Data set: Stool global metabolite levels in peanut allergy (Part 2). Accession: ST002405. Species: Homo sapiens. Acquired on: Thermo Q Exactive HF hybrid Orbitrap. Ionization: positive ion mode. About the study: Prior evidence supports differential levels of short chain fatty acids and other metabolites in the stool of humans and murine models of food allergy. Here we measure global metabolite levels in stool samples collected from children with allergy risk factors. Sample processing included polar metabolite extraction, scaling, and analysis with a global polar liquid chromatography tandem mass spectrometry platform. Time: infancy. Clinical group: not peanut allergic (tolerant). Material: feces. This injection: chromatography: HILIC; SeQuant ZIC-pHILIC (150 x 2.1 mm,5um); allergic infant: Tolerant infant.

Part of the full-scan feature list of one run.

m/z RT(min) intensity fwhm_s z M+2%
168.1235 0.16 1.5e5 9 - -
130.1596 0.16 1.2e5 12 - -
159.1497 0.16 1.0e5 9 - -
136.0624 0.16 9.8e4 11 - -
87.0925 0.16 9.3e4 6 - -
144.1024 0.16 8.2e4 14 - -
159.1134 0.16 7.4e4 9 - -
235.2446 0.16 6.9e4 6 1 -
139.0871 0.16 6.6e4 11 - -
151.0970 0.19 1.9e5 11 - -
125.0715 0.19 1.1e5 14 - -
207.1585 0.19 1.0e5 9 - -
193.1443 0.19 7.2e4 12 - -
210.1710 0.19 6.6e4 11 - -
89.0718 0.22 8.1e4 17 - -
111.0560 0.22 6.9e4 17 - -
86.0608 0.25 2.3e5 25 - -
128.0712 0.25 2.1e5 26 - -
123.0558 0.25 1.6e5 13 - -
168.1237 0.25 1.3e5 7 - -
180.1598 0.31 7.8e4 18 - -
99.0560 0.31 7.2e4 153 - -
338.3404 0.53 9.4e4 17 - -
234.0778 0.73 1.0e5 40 - -
338.3423 0.88 1.4e5 17 - -
163.1332 0.91 3.9e5 154 - -
213.0989 0.91 7.7e4 37 - -
213.0990 1.00 8.1e4 20 - -
354.2861 1.22 1.1e5 74 - -
139.0183 1.24 1.8e5 61 - -
234.9187 1.42 7.4e4 75 - -
234.9184 1.51 8.3e4 13 - -
234.9184 1.79 7.6e4 42 - -
338.3413 1.97 1.8e5 145 - -
105.0429 1.99 1.2e5 113 - -
139.0182 2.19 2.0e5 84 - -
234.9183 2.21 8.9e4 30 - -
106.9722 2.30 6.7e4 109 - -
152.1285 2.41 3.3e5 136 - -
74.0609 2.57 1.4e5 38 - -
